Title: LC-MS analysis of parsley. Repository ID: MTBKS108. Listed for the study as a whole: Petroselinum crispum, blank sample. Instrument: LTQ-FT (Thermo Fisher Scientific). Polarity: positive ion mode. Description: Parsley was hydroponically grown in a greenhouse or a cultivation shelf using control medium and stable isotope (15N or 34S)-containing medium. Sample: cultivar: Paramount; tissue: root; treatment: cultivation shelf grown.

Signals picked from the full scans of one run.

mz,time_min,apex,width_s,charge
554.2619,70.39,6.4e4,6,-
921.4590,70.39,4.7e4,11,-
425.2967,70.39,4.4e4,13,-
391.2595,70.42,1.2e5,11,1
425.2793,70.42,4.7e4,23,-
578.2894,70.42,2.8e4,10,-
502.5994,70.45,8.1e4,18,-
564.2380,70.48,4.6e4,17,1
789.8079,70.48,4.1e4,5,-
578.2902,70.50,3.4e4,9,-
552.8488,70.53,5.6e4,11,-
614.3349,70.76,3.2e4,8,-
564.2736,70.79,4.9e4,17,1
717.4952,70.85,5.3e4,12,1
405.2381,70.88,7.5e4,18,1
638.3102,71.10,3.7e4,15,1
577.2941,71.10,3.5e4,15,1
552.8907,71.12,3.1e4,7,-
583.2550,71.15,6.2e4,20,1
614.3136,71.15,3.5e4,15,-
614.2819,71.20,3.3e4,6,-
552.8559,71.20,3.1e4,6,-
614.2947,71.23,4.1e4,8,-
691.0829,71.23,3.7e4,8,-
552.8707,71.23,3.5e4,17,-
642.2332,71.23,3.4e4,16,1
1013.4431,71.28,7.0e4,14,1
487.1386,71.28,3.1e4,17,1
389.2366,71.31,6.8e4,16,1
614.3377,71.31,4.1e4,6,-
789.8370,71.33,3.0e4,19,-
258.0396,71.33,3.0e4,27,-
247.0590,71.38,6.5e4,27,-
217.0480,71.38,5.4e4,6,-
712.3260,71.38,5.2e4,17,-
614.3231,71.45,5.4e4,20,-
358.2374,71.48,5.3e4,16,1
691.1107,71.48,4.6e4,19,-
552.8925,71.48,4.5e4,20,-
614.3341,71.50,4.9e4,8,-
552.9009,71.50,4.0e4,14,-
502.6310,71.52,3.1e4,20,-
202.0259,71.57,3.2e4,12,1
632.2995,71.60,3.3e4,20,1
217.0486,71.62,1.2e5,26,1
893.3370,71.62,4.6e4,24,1
614.3017,71.64,4.0e4,18,-
552.8741,71.64,3.4e4,11,-
614.2902,71.67,4.5e4,9,-
552.8636,71.67,3.9e4,6,-
691.0828,71.67,3.7e4,7,-
591.3092,71.69,2.9e4,11,1
691.0916,71.75,3.1e4,19,-
564.2370,71.75,3.1e4,28,1
691.1112,71.77,2.9e4,16,-
694.4001,71.81,9.5e4,16,1
677.3737,71.84,1.1e5,16,1
659.3634,71.84,4.1e4,16,1
375.2276,71.87,8.7e4,18,1
594.2840,71.96,4.8e4,16,1
579.2545,71.99,1.1e5,20,1
614.3152,72.02,3.2e4,9,-
516.3082,72.36,2.9e4,21,1
614.3057,72.39,3.1e4,21,-
432.2378,72.48,3.8e4,25,1
425.1359,72.51,1.1e5,27,1
409.1619,72.51,4.8e4,30,1
614.2833,72.51,3.4e4,10,-
691.0702,72.51,2.9e4,8,-
795.3346,72.57,3.5e4,21,1
614.2960,72.57,3.1e4,10,-
651.4366,72.57,2.9e4,15,1
552.8859,72.64,2.8e4,12,-
614.3144,72.67,3.1e4,10,-
249.2059,72.70,3.1e4,16,-
407.2537,72.83,4.1e4,17,1
614.3393,72.95,4.3e4,12,-
552.9072,72.95,3.6e4,7,-
614.3482,72.98,4.6e4,8,-
552.9166,72.98,3.9e4,8,-
691.1426,72.98,3.8e4,7,-
253.0822,73.01,9.1e4,7,-
608.2994,73.07,1.1e5,17,1
691.0775,73.09,9.1e4,7,-
552.8654,73.09,8.9e4,7,-
502.6058,73.09,5.8e4,7,-
789.7964,73.09,4.7e4,10,-
253.0790,73.12,4.1e4,7,-
255.0907,73.15,6.1e4,33,-
460.7351,73.15,3.6e4,15,-
691.0914,73.18,1.3e5,23,-
552.8765,73.18,1.2e5,16,-
394.9157,73.18,5.8e4,15,-
520.7151,73.18,5.2e4,26,-
480.4921,73.18,4.9e4,24,-
481.7789,73.18,4.5e4,27,-
671.9641,73.18,4.5e4,27,-
368.5885,73.18,3.6e4,13,-
611.6049,73.18,3.5e4,26,-
674.4834,73.18,3.4e4,29,-
425.2857,73.18,3.2e4,12,-
650.1767,73.20,9.3e4,18,2
614.3427,73.20,3.8e4,10,-
840.1444,73.20,3.1e4,26,-
643.2169,73.23,4.7e4,18,1
524.6392,73.23,3.3e4,21,-
843.0974,73.26,9.6e4,27,-
562.0730,73.26,9.6e4,27,-
750.2048,73.26,9.6e4,26,-
502.6255,73.26,9.2e4,14,-
675.7504,73.26,9.0e4,26,-
561.1963,73.26,8.1e4,27,-
789.8268,73.26,7.7e4,18,-
394.9202,73.26,6.6e4,8,-
612.6469,73.26,6.5e4,31,-
563.8346,73.26,6.5e4,27,-
481.1346,73.26,6.4e4,27,-
839.1645,73.26,6.0e4,26,-
846.0713,73.26,5.4e4,27,-
845.0774,73.26,4.9e4,24,-
425.2995,73.26,4.8e4,18,-
368.5920,73.26,4.6e4,12,-
559.4511,73.26,4.2e4,26,-
482.1016,73.26,4.1e4,24,-
483.0725,73.26,4.0e4,26,-
751.7723,73.26,4.0e4,24,-
516.2323,73.26,3.8e4,24,-
560.7590,73.26,3.8e4,23,-
841.1262,73.26,3.2e4,26,-
480.1714,73.26,3.0e4,24,-
1118.8705,73.26,2.9e4,32,-
519.2121,73.29,1.3e5,27,1
517.7180,73.29,1.3e5,27,-
962.2453,73.29,1.2e5,27,-
562.9525,73.29,1.2e5,27,-
516.9741,73.29,1.0e5,27,-
1120.6122,73.29,1.0e5,23,-
673.2217,73.29,9.0e4,26,-
1124.1133,73.29,8.9e4,24,-
560.3224,73.29,8.8e4,27,-
677.0220,73.29,8.5e4,26,-
747.0893,73.29,8.2e4,29,-
1127.6360,73.29,8.0e4,24,-
518.4640,73.29,7.9e4,27,-
959.6789,73.29,7.9e4,27,-
613.6919,73.29,6.4e4,26,-
518.0907,73.29,5.8e4,26,-
518.8378,73.29,5.6e4,29,-
847.0673,73.29,5.5e4,27,-
610.5676,73.29,5.3e4,27,-
519.5870,73.29,5.1e4,26,2
483.7220,73.29,4.7e4,27,-
479.8514,73.29,3.9e4,26,-
368.5958,73.29,3.7e4,26,-
562.5125,73.29,3.6e4,24,-
519.9626,73.29,3.6e4,23,-
520.3384,73.29,3.3e4,27,-
963.5339,73.29,3.2e4,27,-
561.6345,73.29,3.2e4,27,-
368.6001,73.29,3.2e4,26,-
520.9661,73.29,2.9e4,31,-
552.9025,73.31,8.0e4,19,-
502.6385,73.31,5.5e4,11,-
966.1212,73.31,4.9e4,27,-
394.9307,73.31,4.8e4,13,-
1353.9970,73.31,4.2e4,23,-
524.1366,73.31,3.9e4,21,-
957.1258,73.31,3.8e4,21,-
450.5055,73.31,3.7e4,27,-
960.9606,73.31,3.7e4,26,-
615.7925,73.31,3.6e4,24,-
967.4201,73.34,9.6e4,29,-
614.7405,73.34,8.7e4,31,-
502.6110,73.34,7.2e4,13,-
1122.3598,73.34,6.8e4,26,-
748.6437,73.34,6.5e4,29,-
1125.8718,73.34,6.5e4,23,-
394.9106,73.34,5.8e4,8,-
368.5842,73.34,4.7e4,15,-
460.7275,73.34,3.9e4,6,-
1343.8824,73.34,3.9e4,19,-
564.7196,73.34,3.9e4,27,-
691.0778,73.36,7.2e4,11,-
1129.4064,73.36,3.9e4,23,-
651.1796,73.36,3.6e4,18,-
532.1236,73.36,3.5e4,19,-
691.1137,73.39,1.1e5,9,-
552.8968,73.39,1.1e5,19,-
502.6340,73.39,7.2e4,27,-
789.8428,73.39,6.6e4,9,-
394.9258,73.39,5.4e4,24,-
425.3049,73.39,4.0e4,23,-
460.7468,73.39,3.6e4,26,-
614.3391,73.47,9.0e4,9,-
691.1286,73.47,7.2e4,9,-
502.6448,73.47,4.8e4,9,-
394.9373,73.47,4.2e4,6,-
921.4913,73.47,2.8e4,11,-
552.8764,73.49,3.0e4,5,-
552.8891,73.57,4.5e4,7,-
